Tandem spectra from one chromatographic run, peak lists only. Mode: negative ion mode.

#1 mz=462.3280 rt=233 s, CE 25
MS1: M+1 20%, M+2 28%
mz	rel. int.
174.957	0.082
190.930	0.079
213.832	0.142
265.930	0.036
275.899	0.038
301.951	0.067
323.672	0.034
339.909	0.037
407.340	0.040
445.202	0.040
456.172	0.044
462.328	1.000

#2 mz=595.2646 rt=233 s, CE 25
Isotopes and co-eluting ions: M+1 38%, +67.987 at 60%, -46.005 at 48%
mz	rel. int.
174.955	0.118
180.912	0.118
215.889	0.150
224.901	0.076
319.237	0.081
352.214	0.091
465.306	0.484
595.264	1.000

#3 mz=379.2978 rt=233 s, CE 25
mz	rel. int.
111.055	0.014
146.961	0.058
174.956	1.000
175.959	0.018
242.944	0.151
278.286	0.013
310.875	0.018
311.170	0.011
335.309	0.122
379.297	0.074

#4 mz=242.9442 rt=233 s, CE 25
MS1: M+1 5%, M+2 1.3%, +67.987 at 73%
mz	rel. int.
146.961	0.271
148.956	0.019
174.956	1.000

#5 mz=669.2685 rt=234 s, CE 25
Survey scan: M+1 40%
mz	rel. int.
112.985	0.407
395.748	0.202
424.882	0.198
458.790	0.213
465.306	1.000
497.494	0.215
566.983	0.183

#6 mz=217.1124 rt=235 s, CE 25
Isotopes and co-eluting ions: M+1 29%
mz	rel. int.
87.008	0.118
96.960	0.156
115.920	0.128
127.870	0.136
133.018	0.153
146.960	0.325
148.950	0.314
148.959	0.121
154.898	0.068
158.975	0.083
159.860	0.118
170.884	0.116
175.065	1.000
198.898	0.054
214.009	0.090
217.113	0.164

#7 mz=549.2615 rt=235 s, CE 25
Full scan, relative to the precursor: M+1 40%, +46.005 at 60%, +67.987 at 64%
mz	rel. int.
174.956	0.457
184.972	0.428
214.019	0.701
214.043	0.733
301.940	0.936
344.898	0.557
379.299	1.000
413.289	0.792
435.267	0.746
481.275	0.708
502.345	0.452
513.757	0.612
523.489	0.468

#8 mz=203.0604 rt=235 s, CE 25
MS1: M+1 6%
mz	rel. int.
114.938	0.061
118.966	0.101
156.955	0.015
156.999	0.037
158.997	0.048
161.013	1.000
175.065	0.021
184.876	0.013
201.045	0.017
203.060	0.237

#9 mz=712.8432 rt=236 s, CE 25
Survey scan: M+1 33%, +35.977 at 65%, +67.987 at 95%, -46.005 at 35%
mz	rel. int.
75.103	0.090
104.953	0.082
112.985	0.203
174.956	0.202
213.959	0.271
288.936	0.108
301.949	0.144
304.915	1.000
372.905	0.214

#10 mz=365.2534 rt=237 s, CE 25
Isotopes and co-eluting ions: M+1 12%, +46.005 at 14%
mz	rel. int.
92.927	0.053
102.956	0.045
123.998	1.000
160.976	0.094
166.924	0.074
174.956	0.142
213.827	0.141
223.284	0.035
235.926	0.049
296.888	0.040
365.254	0.186

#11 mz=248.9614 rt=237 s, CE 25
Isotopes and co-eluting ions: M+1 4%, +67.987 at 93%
mz	rel. int.
112.985	1.000
136.909	0.014
136.932	0.013
154.974	0.012
180.912	0.138
180.923	0.077
180.973	0.036
198.924	0.012
215.214	0.014

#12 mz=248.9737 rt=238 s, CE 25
mz	rel. int.
112.985	1.000
136.909	0.015
136.932	0.019
154.973	0.011
164.927	0.011
180.912	0.148
180.923	0.078
180.972	0.029
198.923	0.012
214.201	0.017
248.974	0.852

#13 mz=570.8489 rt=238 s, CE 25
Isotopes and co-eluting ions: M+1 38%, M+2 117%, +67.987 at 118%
mz	rel. int.
137.827	0.071
142.953	0.073
174.956	0.269
304.915	1.000
359.952	0.068
434.875	0.255
468.223	0.078

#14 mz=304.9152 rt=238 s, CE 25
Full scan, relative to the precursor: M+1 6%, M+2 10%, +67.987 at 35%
mz	rel. int.
146.961	0.182
174.956	1.000
248.925	0.015
276.920	0.014
304.915	0.036

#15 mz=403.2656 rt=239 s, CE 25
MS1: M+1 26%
mz	rel. int.
112.985	0.050
154.933	0.065
198.923	0.062
207.906	0.041
214.012	0.150
403.266	1.000

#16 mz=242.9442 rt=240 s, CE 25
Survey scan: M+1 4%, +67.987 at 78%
mz	rel. int.
146.961	0.247
148.956	0.016
174.956	1.000

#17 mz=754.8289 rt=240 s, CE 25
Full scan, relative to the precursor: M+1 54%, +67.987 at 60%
mz	rel. int.
112.985	0.795
174.955	0.463
214.079	1.000
278.916	0.713
414.892	0.648
434.870	0.333
631.310	0.376

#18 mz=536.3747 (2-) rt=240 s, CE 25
mz	rel. int.
96.438	0.073
107.304	0.069
111.262	0.074
112.446	0.069
112.985	0.130
121.261	0.074
122.724	0.076
125.379	0.075
149.643	0.084
180.975	0.080
213.950	0.159
213.974	0.125
219.233	0.085
248.961	0.123
311.297	1.000
332.864	0.115
400.851	0.170
536.375	0.519
615.003	0.093
759.102	0.092

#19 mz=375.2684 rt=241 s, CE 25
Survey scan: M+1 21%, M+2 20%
mz	rel. int.
102.956	1.000
112.985	0.232
170.811	0.117
174.955	0.164
213.758	0.288
294.312	0.147

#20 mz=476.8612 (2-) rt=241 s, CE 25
mz	rel. int.
82.888	0.113
128.357	0.117
133.124	0.123
175.912	0.127
215.541	0.250
278.915	1.000
315.426	0.122
340.803	0.153
408.875	0.388
512.095	0.135

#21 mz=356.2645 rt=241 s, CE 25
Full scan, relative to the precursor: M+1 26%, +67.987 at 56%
mz	rel. int.
112.985	0.462
170.101	0.285
174.956	1.000
215.938	0.505
288.936	0.409

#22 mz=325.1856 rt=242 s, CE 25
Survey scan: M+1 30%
mz	rel. int.
104.953	0.076
126.904	0.065
144.943	0.086
144.959	0.060
145.941	0.054
146.961	0.110
174.956	0.150
188.932	0.050
188.949	0.116
189.008	0.296
263.169	0.048
325.184	1.000

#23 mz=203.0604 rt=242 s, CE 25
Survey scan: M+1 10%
mz	rel. int.
114.938	0.073
118.965	0.104
146.961	0.019
156.999	0.059
158.998	0.051
160.893	0.018
161.013	1.000
175.066	0.020
184.877	0.024
184.950	0.019
199.077	0.012
201.045	0.019
203.060	0.225

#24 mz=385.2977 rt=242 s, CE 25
mz	rel. int.
93.059	0.024
112.985	1.000
180.900	0.056
180.973	0.196
241.932	0.024
248.908	0.235
248.961	0.064
301.946	0.035

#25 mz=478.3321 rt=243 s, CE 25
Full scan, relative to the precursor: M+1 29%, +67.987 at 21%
mz	rel. int.
116.940	0.052
170.100	0.057
196.038	0.246
206.915	0.066
214.106	0.090
214.126	0.088
263.912	0.050
274.905	0.134
425.325	0.062
478.333	1.000

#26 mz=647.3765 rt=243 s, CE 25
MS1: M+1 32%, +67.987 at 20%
mz	rel. int.
112.985	0.381
114.037	0.314
213.848	0.833
229.135	0.458
255.114	1.000
322.110	0.255

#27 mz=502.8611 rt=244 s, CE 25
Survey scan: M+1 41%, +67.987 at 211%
mz	rel. int.
90.021	0.094
118.009	0.087
174.956	0.472
304.915	1.000
366.901	0.107
388.466	0.090
389.672	0.093
434.875	0.123

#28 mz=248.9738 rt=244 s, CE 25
mz	rel. int.
112.985	0.990
136.909	0.012
180.912	0.145
180.924	0.094
180.972	0.032
198.923	0.016
248.974	1.000

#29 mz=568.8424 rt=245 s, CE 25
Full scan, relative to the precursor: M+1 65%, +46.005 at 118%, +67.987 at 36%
mz	rel. int.
90.068	0.450
153.072	0.391
174.955	0.707
215.226	0.888
255.115	0.887
256.832	0.417
269.941	0.431
280.920	0.484
296.888	1.000
304.912	0.497

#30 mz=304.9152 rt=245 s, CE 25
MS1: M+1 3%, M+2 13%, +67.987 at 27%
mz	rel. int.
146.961	0.175
174.956	1.000
248.925	0.012
276.919	0.015
304.916	0.030

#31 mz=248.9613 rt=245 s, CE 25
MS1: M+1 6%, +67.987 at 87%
mz	rel. int.
112.985	1.000
136.910	0.013
136.932	0.018
180.912	0.146
180.924	0.082
180.973	0.033
198.924	0.021

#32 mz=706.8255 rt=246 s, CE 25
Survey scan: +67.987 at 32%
mz	rel. int.
81.896	0.147
112.985	0.301
159.048	0.163
174.956	0.374
277.781	0.178
304.916	0.982
319.311	0.181
434.872	1.000
555.466	0.174

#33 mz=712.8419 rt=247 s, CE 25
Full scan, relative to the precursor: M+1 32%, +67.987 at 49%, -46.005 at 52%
mz	rel. int.
96.000	0.085
112.985	0.174
174.956	0.172
243.260	0.087
301.945	0.121
304.915	1.000
372.904	0.164
408.852	0.070

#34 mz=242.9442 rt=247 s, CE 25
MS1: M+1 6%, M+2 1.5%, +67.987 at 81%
mz	rel. int.
146.961	0.258
148.956	0.011
174.956	1.000

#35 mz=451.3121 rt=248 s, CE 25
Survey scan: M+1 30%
mz	rel. int.
174.956	0.091
215.990	0.055
227.128	0.042
316.064	0.036
451.312	1.000

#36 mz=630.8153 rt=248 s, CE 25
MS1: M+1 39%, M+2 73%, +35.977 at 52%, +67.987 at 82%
mz	rel. int.
107.311	0.883
112.985	1.000
178.422	0.824
290.948	0.875
433.153	0.806

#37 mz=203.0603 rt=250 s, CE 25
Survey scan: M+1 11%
mz	rel. int.
76.107	0.011
99.925	0.016
113.060	0.014
114.938	0.066
115.920	0.016
118.966	0.092
125.011	0.011
146.961	0.022
156.955	0.023
156.999	0.056
158.997	0.032
160.892	0.018
161.013	1.000
175.065	0.017
184.877	0.018
184.950	0.020
190.895	0.011
201.046	0.026
203.061	0.243

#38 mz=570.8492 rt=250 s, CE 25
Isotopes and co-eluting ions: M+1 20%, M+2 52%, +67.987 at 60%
mz	rel. int.
87.008	0.067
174.956	0.408
214.211	0.062
214.749	0.129
279.723	0.078
304.915	1.000
341.228	0.075
434.875	0.333

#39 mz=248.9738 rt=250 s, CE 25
mz	rel. int.
112.985	1.000
136.909	0.019
136.932	0.012
152.918	0.010
180.912	0.150
180.924	0.080
180.973	0.031
198.923	0.010
248.974	0.787

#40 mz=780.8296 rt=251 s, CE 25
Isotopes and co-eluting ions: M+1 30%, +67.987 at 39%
mz	rel. int.
112.985	0.319
129.023	0.155
174.956	0.205
213.956	0.430
227.269	0.167
304.914	1.000
372.903	0.183

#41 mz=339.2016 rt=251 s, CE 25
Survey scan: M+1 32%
mz	rel. int.
114.937	0.052
116.025	0.059
130.005	0.048
134.976	0.093
182.814	0.050
186.929	0.065
203.937	0.068
213.754	0.161
301.952	0.053
339.201	1.000

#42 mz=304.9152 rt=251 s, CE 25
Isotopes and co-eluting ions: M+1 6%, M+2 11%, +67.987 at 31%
mz	rel. int.
146.961	0.162
174.956	1.000
248.926	0.011
276.921	0.012
304.915	0.039

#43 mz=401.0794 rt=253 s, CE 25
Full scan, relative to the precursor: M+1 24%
mz	rel. int.
112.985	1.000
213.766	0.413
248.906	0.256
252.315	0.149
264.877	0.150
264.938	0.282
313.099	0.259
313.185	0.180
331.111	0.456
333.004	0.146
357.089	0.452

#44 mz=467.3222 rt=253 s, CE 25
mz	rel. int.
102.066	0.103
107.988	0.095
118.976	0.096
210.950	0.176
262.938	0.261
439.193	0.200
467.322	1.000

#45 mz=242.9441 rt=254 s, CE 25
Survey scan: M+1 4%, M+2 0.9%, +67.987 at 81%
mz	rel. int.
146.961	0.265
148.956	0.012
174.956	1.000

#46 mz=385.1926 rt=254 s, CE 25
mz	rel. int.
112.985	0.745
136.910	0.018
164.927	0.032
174.955	0.020
180.898	0.023
180.973	0.168
232.229	0.019
242.279	0.015
248.906	0.195
248.961	0.041
316.894	0.033
355.181	0.070
357.197	0.093
385.192	1.000

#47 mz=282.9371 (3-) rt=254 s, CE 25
mz	rel. int.
83.225	0.110
106.758	0.104
112.297	0.113
135.537	0.107
146.961	1.000
146.982	0.155
150.232	0.112
152.978	0.307
174.957	0.126
197.386	0.104
214.949	0.308
428.487	0.106
742.058	0.116

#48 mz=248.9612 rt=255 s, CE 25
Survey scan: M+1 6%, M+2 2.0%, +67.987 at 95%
mz	rel. int.
112.985	1.000
136.909	0.013
180.912	0.115
180.923	0.089
180.973	0.033
198.923	0.012

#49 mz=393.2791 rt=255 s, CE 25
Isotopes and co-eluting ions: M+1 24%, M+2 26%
mz	rel. int.
189.009	1.000
325.184	0.852
349.143	0.880

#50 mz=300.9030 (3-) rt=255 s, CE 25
mz	rel. int.
77.254	0.035
95.729	0.029
113.935	0.035
121.248	0.031
129.096	0.032
130.111	0.036
164.927	1.000
174.956	0.132
186.939	0.105
215.036	0.071
227.270	0.034
232.914	0.076
232.937	0.046
254.926	0.104
255.234	0.147
575.098	0.035

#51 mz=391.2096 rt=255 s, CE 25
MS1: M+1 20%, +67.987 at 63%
mz	rel. int.
102.956	0.091
112.985	0.224
123.998	0.091
174.956	0.188
180.045	0.063
186.928	0.086
248.828	0.082
254.924	0.333
255.234	0.198
266.024	0.080
323.223	0.236
330.150	0.094
347.148	0.435
391.209	1.000

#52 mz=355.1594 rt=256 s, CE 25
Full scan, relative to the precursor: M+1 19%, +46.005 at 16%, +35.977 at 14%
mz	rel. int.
84.938	0.019
99.925	0.076
115.920	0.079
116.928	0.317
218.951	0.027
218.983	0.120
261.970	0.019
311.172	0.026
343.160	0.052
355.160	1.000

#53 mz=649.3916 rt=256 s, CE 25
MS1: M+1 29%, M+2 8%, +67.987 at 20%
mz	rel. int.
114.038	0.203
134.019	0.101
174.055	0.156
192.067	0.120
213.843	0.150
213.864	0.438
227.781	0.128
229.135	0.447
255.114	1.000
288.245	0.113
519.600	0.124
571.412	0.355

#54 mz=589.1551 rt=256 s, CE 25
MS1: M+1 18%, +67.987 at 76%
mz	rel. int.
112.985	0.081
137.834	0.070
174.956	0.639
180.974	0.075
232.930	0.083
242.944	0.181
248.960	0.178
316.889	0.115
375.310	0.080
381.680	0.076
384.764	0.082
385.193	1.000
563.402	0.098

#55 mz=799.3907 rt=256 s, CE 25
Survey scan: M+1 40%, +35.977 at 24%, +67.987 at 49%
mz	rel. int.
174.956	0.229
214.174	0.328
385.193	1.000
545.404	0.123
595.428	0.464

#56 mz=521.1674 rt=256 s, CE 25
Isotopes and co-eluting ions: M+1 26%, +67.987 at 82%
mz	rel. int.
92.955	0.052
112.985	0.296
164.927	0.050
174.956	0.604
180.974	0.117
248.902	0.056
248.961	0.097
316.889	0.076
338.880	0.058
385.192	1.000

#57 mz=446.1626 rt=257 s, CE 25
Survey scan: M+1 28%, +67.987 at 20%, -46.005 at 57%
mz	rel. int.
93.106	0.141
103.903	0.162
103.920	0.299
124.884	0.188
174.956	1.000
227.001	0.157
242.944	0.404
313.185	0.281
357.175	0.480
401.166	0.463
446.165	0.387

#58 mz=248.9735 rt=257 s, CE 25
mz	rel. int.
112.985	1.000
136.910	0.016
136.932	0.013
180.912	0.129
180.923	0.074
180.972	0.030
198.924	0.010
248.974	0.851

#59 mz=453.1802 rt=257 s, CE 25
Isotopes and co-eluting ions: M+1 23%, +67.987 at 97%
mz	rel. int.
112.985	0.725
174.956	0.408
180.973	0.188
207.122	0.047
248.904	0.125
248.961	0.201
316.888	0.065
357.200	0.053
385.192	1.000

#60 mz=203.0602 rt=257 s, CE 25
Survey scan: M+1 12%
mz	rel. int.
113.060	0.013
114.938	0.089
115.920	0.020
118.965	0.097
121.921	0.012
156.955	0.017
156.999	0.046
158.997	0.048
161.013	1.000
175.066	0.025
184.950	0.019
203.060	0.234

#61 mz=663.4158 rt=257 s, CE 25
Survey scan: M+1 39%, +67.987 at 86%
mz	rel. int.
99.025	0.045
112.985	0.081
192.987	0.043
213.832	0.188
385.192	0.885
449.930	0.043
595.428	1.000

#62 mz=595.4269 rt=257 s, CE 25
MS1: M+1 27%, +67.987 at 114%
mz	rel. int.
112.985	0.054
255.235	0.021
323.221	0.053
339.159	0.027
595.428	1.000

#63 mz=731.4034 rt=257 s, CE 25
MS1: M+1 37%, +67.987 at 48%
mz	rel. int.
174.956	0.145
244.799	0.073
385.192	1.000
424.732	0.072
595.426	0.854

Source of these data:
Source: Homo sapiens
Mass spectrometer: ABI Sciex 6600 TripleTOF
Study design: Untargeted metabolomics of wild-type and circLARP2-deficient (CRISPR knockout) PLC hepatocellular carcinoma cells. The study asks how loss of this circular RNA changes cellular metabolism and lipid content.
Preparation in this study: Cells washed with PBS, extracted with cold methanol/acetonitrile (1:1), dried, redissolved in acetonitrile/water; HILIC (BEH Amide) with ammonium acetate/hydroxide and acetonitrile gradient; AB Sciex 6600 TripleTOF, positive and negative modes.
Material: Cultured cells
Strain: PLC/PRF/5 (PLC) hepatocellular carcinoma cell line
Genotype: circLARP2 knockout
Sample: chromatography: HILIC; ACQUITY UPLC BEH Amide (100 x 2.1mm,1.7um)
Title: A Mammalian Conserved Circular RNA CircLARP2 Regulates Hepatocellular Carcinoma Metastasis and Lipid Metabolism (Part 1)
